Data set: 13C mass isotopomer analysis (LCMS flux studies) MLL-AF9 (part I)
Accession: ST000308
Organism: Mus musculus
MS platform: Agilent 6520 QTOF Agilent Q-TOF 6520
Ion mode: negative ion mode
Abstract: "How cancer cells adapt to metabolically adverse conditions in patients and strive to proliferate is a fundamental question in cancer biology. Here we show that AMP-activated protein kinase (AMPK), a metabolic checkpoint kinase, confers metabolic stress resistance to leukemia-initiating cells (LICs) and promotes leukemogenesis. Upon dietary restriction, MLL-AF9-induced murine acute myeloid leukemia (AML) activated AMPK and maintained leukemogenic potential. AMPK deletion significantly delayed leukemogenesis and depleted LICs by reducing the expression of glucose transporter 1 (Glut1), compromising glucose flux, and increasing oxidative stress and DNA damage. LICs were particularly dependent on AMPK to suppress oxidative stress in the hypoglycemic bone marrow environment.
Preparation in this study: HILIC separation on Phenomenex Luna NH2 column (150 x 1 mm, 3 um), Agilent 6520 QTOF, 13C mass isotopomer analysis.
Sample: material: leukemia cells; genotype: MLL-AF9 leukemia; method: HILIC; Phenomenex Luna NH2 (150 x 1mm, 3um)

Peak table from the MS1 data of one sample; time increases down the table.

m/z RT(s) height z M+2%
388.970 763 1.2e3 - -
465.164 769 1.5e3 - -
905.622 770 2.5e3 1 -
209.077 770 1.6e3 - -
514.061 770 1.3e3 - -
207.006 770 1.2e3 - -
331.054 771 4.1e3 1 18
306.077 771 1.3e3 - -
353.035 772 3.0e3 - -
170.032 772 2.3e3 - -
228.045 772 2.2e3 - -
150.058 772 1.9e3 - -
528.077 773 3.8e3 1 18
375.018 773 2.6e3 - -
417.002 773 2.5e3 - -
400.098 773 1.7e3 - -
550.061 773 1.5e3 - -
342.137 773 1.4e3 - -
187.998 773 1.2e3 - -
227.983 774 4.3e3 1 -
169.030 775 3.0e3 - -
170.033 775 2.0e3 - -
318.092 775 1.6e3 - -
207.009 775 1.3e3 - -
285.945 776 1.2e3 - -
283.944 779 2.0e3 - -
285.942 779 1.4e3 - -
770.531 780 1.3e3 - -
248.041 783 1.3e3 - -
810.528 784 1.9e3 - -
772.517 784 1.3e3 1 -
822.568 784 1.2e3 - -
249.033 785 4.7e3 - -
465.143 785 1.9e3 - -
515.150 785 1.3e3 1 -
261.053 785 1.2e3 - -
217.009 785 1.2e3 - -
260.022 786 2.7e3 - -
92.928 787 2.2e3 - -
522.111 787 2.0e3 - -
94.925 787 1.4e3 - -
195.032 787 1.4e3 - -
286.911 788 3.5e3 - -
444.132 788 3.3e3 - -
636.235 788 2.6e3 - -
637.218 790 2.1e3 - -
195.035 790 1.3e3 - -
152.882 790 1.2e3 - -
249.030 791 4.7e3 - -
327.029 791 3.6e3 - -
576.030 792 4.0e3 1 53
389.121 792 2.1e3 - -
311.182 792 2.1e3 1 -
778.016 792 1.9e3 1 77
544.066 792 1.2e3 - -
116.966 792 1.2e3 - -
160.841 793 2.3e3 - -
347.090 793 1.8e3 - -
311.186 793 1.7e3 1 -
329.090 793 1.7e3 - -
543.069 793 1.6e3 - -
415.179 793 1.2e3 - -
698.079 794 2.1e3 1 40
562.034 794 1.6e3 1 -
797.547 794 1.4e3 - -
276.048 794 1.3e3 - -
501.260 794 1.2e3 - -
472.247 795 1.2e3 - -
428.025 796 5.7e3 1 -
473.083 796 5.5e3 1 -
547.110 796 3.1e3 - -
495.064 796 1.8e3 - -
317.096 796 1.8e3 - -
605.014 796 1.5e3 - -
289.061 796 1.3e3 - -
248.045 796 1.2e3 - -
603.019 797 2.2e3 - -
326.033 797 1.7e3 - -
635.221 798 3.7e3 - -
331.106 798 2.4e3 - -
261.055 798 1.3e3 - -
197.807 799 2.5e3 - -
399.051 799 2.4e3 - -
388.131 799 2.4e3 - -
367.242 799 2.3e3 - -
465.146 799 2.0e3 - -
285.098 799 1.5e3 - -
249.033 801 4.3e3 - -
271.101 801 2.9e3 - -
933.446 803 1.3e3 - -
195.809 804 1.9e3 - -
1051.529 804 1.3e3 2 -
932.443 807 1.5e3 2 -
174.954 808 3.0e3 - -
171.138 808 1.3e3 - -
210.930 809 4.8e3 - -
314.904 810 1.8e3 - -
234.921 811 2.6e3 - -
271.156 811 2.5e3 - -
304.062 811 1.7e3 - -
674.198 811 1.4e3 - -
672.223 811 1.2e3 - -
195.811 812 1.7e3 - -
445.131 812 1.3e3 - -
401.048 812 1.2e3 - -
345.088 813 3.9e3 - -
904.970 813 2.9e3 2 -
283.264 813 2.6e3 - -
260.918 813 1.5e3 - -
470.256 814 2.3e3 1 -
378.131 816 4.3e3 1 11
253.047 816 1.8e3 - -
520.111 817 4.3e3 - -
580.257 817 2.3e3 - -
1086.029 817 2.0e3 2 -
249.028 818 5.3e3 - -
621.331 818 1.4e3 - -
333.103 818 1.2e3 - -
331.101 819 2.4e3 - -
162.838 819 2.0e3 - -
595.316 819 1.3e3 1 -
209.931 819 1.2e3 - -
233.923 820 2.3e3 - -
330.078 820 1.7e3 - -
579.078 820 1.2e3 - -
331.105 821 2.5e3 - -
195.032 821 2.0e3 - -
465.145 821 2.0e3 - -
517.274 821 1.2e3 - -
1087.538 821 1.2e3 - -
199.804 822 1.4e3 - -
282.098 822 1.2e3 - -
274.051 823 2.8e3 - -
522.109 823 2.2e3 - -
670.222 823 2.1e3 - -
390.128 823 1.5e3 - -
248.042 823 1.5e3 - -
423.093 824 1.5e3 - -
276.048 824 1.5e3 - -
489.270 824 1.3e3 - -
472.246 825 1.2e3 - -
332.915 826 1.6e3 - -
173.956 826 1.5e3 - -
486.247 826 1.3e3 - -
364.117 826 1.3e3 - -
618.233 827 3.8e3 1 -
260.918 827 1.4e3 - -
270.936 827 1.2e3 - -
617.239 828 2.9e3 - -
343.090 828 2.6e3 - -
288.908 828 2.4e3 - -
174.954 828 2.4e3 - -
336.897 829 2.6e3 - -
513.293 829 1.4e3 - -
521.107 830 5.2e3 - -
257.923 830 2.6e3 - -
261.056 830 1.7e3 - -
515.277 830 1.5e3 - -
636.235 831 3.3e3 - -
330.081 831 1.3e3 - -
406.156 831 1.3e3 - -
286.911 832 4.5e3 - -
429.056 832 2.8e3 - -
314.902 832 1.7e3 - -
289.055 832 1.4e3 - -
276.045 832 1.4e3 - -
160.841 833 2.1e3 - -
435.252 833 1.5e3 - -
121.029 833 1.3e3 - -
312.906 834 3.6e3 - -
469.287 834 2.4e3 - -
487.277 834 2.2e3 - -
259.920 834 2.2e3 - -
160.839 834 2.1e3 - -
276.930 834 1.6e3 - -
330.919 835 2.9e3 - -
214.913 835 1.5e3 - -
390.131 835 1.4e3 - -
263.005 835 1.4e3 - -
372.134 835 1.3e3 - -
529.284 835 1.2e3 - -
271.036 835 1.2e3 - -
467.276 836 4.5e3 - -
437.265 837 3.1e3 - -
468.272 837 1.3e3 - -
431.177 837 1.2e3 - -
223.206 838 3.9e3 1 -
267.194 838 3.0e3 - -
467.035 838 1.7e3 - -
347.088 838 1.7e3 - -
293.174 838 1.2e3 - -
211.078 838 1.2e3 - -
261.129 839 1.3e3 - -
239.033 840 4.6e3 - -
503.011 840 2.9e3 1 53
271.150 840 2.6e3 - -
132.029 840 2.0e3 - -
628.115 841 1.2e3 - -
171.076 842 2.7e3 - -
248.043 842 1.3e3 - -
182.058 843 3.1e3 - -
283.262 843 2.2e3 - -
260.087 843 2.0e3 - -
272.056 844 4.9e3 - -
644.312 844 2.5e3 2 -
727.280 844 1.5e3 - -
78.959 845 3.9e3 - -
644.319 845 2.2e3 2 -
96.969 846 2.1e3 - -
470.257 846 1.7e3 - -
220.032 847 5.5e3 - -
239.017 847 2.5e3 - -
501.262 847 1.5e3 - -
431.226 848 3.1e3 - -
635.232 848 2.8e3 - -
122.985 848 2.2e3 - -
503.270 848 1.5e3 1 98
296.009 848 1.3e3 - -
545.278 848 1.2e3 - -
199.806 848 1.2e3 - -
283.265 849 2.3e3 - -
271.156 849 2.0e3 - -
630.300 849 1.5e3 2 -
776.383 849 1.5e3 1 -
930.410 849 1.2e3 - -
329.196 850 2.5e3 - -
417.208 850 1.7e3 - -
299.189 851 3.1e3 - -
689.316 851 1.7e3 2 -
465.158 851 1.7e3 - -
320.091 851 1.6e3 - -
631.313 851 1.2e3 - -
621.289 851 1.2e3 - -
859.370 852 2.6e3 1 20
603.287 852 1.8e3 2 -
919.421 852 1.7e3 1 -
429.232 852 1.5e3 - -
914.395 852 1.4e3 - -
486.251 852 1.4e3 - -
315.180 853 2.8e3 1 -
511.124 853 2.8e3 - -
489.141 853 2.3e3 - -
358.197 854 1.5e3 - -
249.041 855 3.8e3 - -
153.066 855 2.8e3 - -
818.209 855 2.4e3 1 31
432.181 855 1.6e3 - -
640.279 855 1.6e3 - -
411.683 855 1.2e3 - -
714.335 855 1.2e3 1 -
600.270 855 1.2e3 - -
210.087 856 4.6e3 - -
366.041 856 4.0e3 - -
197.056 856 3.2e3 - -
651.114 856 3.1e3 1 22
238.079 856 2.3e3 - -
216.097 856 1.6e3 - -
131.043 856 1.3e3 - -
177.033 857 5.2e3 - -
160.006 857 4.9e3 - -
657.124 857 4.8e3 1 19
628.293 857 4.1e3 1 -
198.086 857 3.0e3 - -
184.108 857 2.8e3 - -
181.060 857 2.4e3 - -
127.051 857 2.4e3 - -
141.065 857 2.1e3 - -
388.012 857 2.0e3 - -
344.183 857 1.9e3 - -
262.086 857 1.8e3 - -
167.045 857 1.8e3 - -
319.082 857 1.7e3 - -
613.161 857 1.6e3 1 -
155.081 858 3.4e3 - -
179.045 858 2.4e3 - -
199.074 858 2.1e3 - -
887.343 858 2.0e3 1 -
211.083 858 1.4e3 - -
673.102 858 1.2e3 - -
567.294 859 3.9e3 1 21
643.292 859 3.4e3 1 17
341.162 859 2.0e3 - -
682.297 859 1.3e3 - -
410.048 859 1.3e3 - -
386.016 860 4.3e3 - -
326.167 860 1.8e3 - -
606.280 861 1.2e3 1 -
330.058 862 4.4e3 - -
585.252 862 3.2e3 - -
319.078 862 3.0e3 - -
271.097 862 1.4e3 - -
887.564 862 1.2e3 - -
285.101 862 1.2e3 - -
479.169 863 3.5e3 1 -
458.222 863 2.6e3 - -
251.061 863 2.0e3 - -
342.163 863 2.0e3 - -
459.217 863 1.6e3 - -
501.261 863 1.3e3 - -
387.186 863 1.2e3 - -
376.131 864 2.6e3 - -
373.171 864 2.1e3 - -
332.917 864 1.3e3 - -
130.089 864 1.2e3 - -
474.220 864 1.2e3 - -
283.263 865 2.5e3 - -
227.104 865 2.3e3 - -
543.244 865 2.3e3 - -
502.229 865 2.0e3 - -
469.078 865 1.7e3 - -
171.137 865 1.4e3 - -
316.152 865 1.4e3 - -
196.107 865 1.3e3 - -
356.050 866 4.0e3 - -
1085.549 866 3.6e3 2 -
240.097 866 1.9e3 - -
465.156 866 1.9e3 1 -
1114.058 866 1.6e3 2 -
133.051 866 1.4e3 - -
197.968 866 1.2e3 - -
319.083 867 4.6e3 - -
332.144 867 2.3e3 - -
359.155 867 2.3e3 - -
760.294 867 1.5e3 - -
406.156 867 1.5e3 - -
486.234 867 1.3e3 - -
265.073 867 1.2e3 - -
465.165 868 2.5e3 1 -
320.079 868 2.0e3 - -
305.083 869 2.0e3 - -
444.135 869 1.7e3 - -
310.086 870 1.6e3 - -
487.275 870 1.3e3 - -
255.121 871 3.7e3 - -
246.112 871 3.1e3 - -
227.093 872 5.5e3 - -
325.031 872 3.3e3 1 -
242.081 872 2.7e3 - -
372.137 872 2.1e3 - -
521.108 872 2.0e3 - -
279.098 873 4.7e3 - -
358.129 873 3.4e3 - -
210.931 873 3.2e3 - -
286.911 873 2.8e3 - -
224.022 873 2.5e3 - -
271.153 873 1.9e3 - -
225.041 873 1.3e3 - -
171.042 874 4.3e3 - -
337.163 874 2.1e3 - -
124.007 874 1.7e3 - -
211.030 874 1.6e3 - -
271.100 874 1.5e3 - -
276.931 874 1.4e3 - -
288.910 874 1.4e3 - -
159.074 874 1.2e3 - -
215.123 875 2.4e3 - -
727.270 875 2.1e3 1 -
314.903 875 1.4e3 - -
233.924 875 1.2e3 - -
347.107 875 1.2e3 - -
201.076 876 2.6e3 - -
258.077 876 2.0e3 - -
259.921 876 1.7e3 - -
407.150 876 1.5e3 - -
234.920 876 1.2e3 - -
503.268 876 1.2e3 - -
275.091 877 5.2e3 - -
315.040 877 3.8e3 - -
274.098 877 3.4e3 - -
399.048 877 2.6e3 - -
211.074 877 1.3e3 - -
263.005 877 1.3e3 - -
260.090 878 3.9e3 - -
201.110 878 2.2e3 - -
244.069 878 1.9e3 - -
302.099 878 1.7e3 - -
237.042 878 1.6e3 - -
199.075 878 1.6e3 - -
788.331 878 1.5e3 1 -
332.914 878 1.4e3 - -
450.169 878 1.3e3 - -
121.029 878 1.3e3 - -
144.065 879 5.0e3 - -
260.087 879 3.6e3 - -
211.134 879 2.8e3 - -
190.059 879 2.6e3 - -
359.120 879 2.1e3 - -
304.061 879 1.5e3 - -
761.519 879 1.4e3 - -
271.156 879 1.2e3 - -
211.131 880 2.8e3 - -
200.056 880 1.8e3 - -
170.044 880 1.8e3 - -
152.985 880 1.8e3 - -
947.365 880 1.7e3 1 -
635.239 880 1.5e3 - -
262.080 880 1.4e3 - -
489.273 880 1.2e3 - -
132.032 881 1.9e3 - -
125.096 881 1.6e3 - -
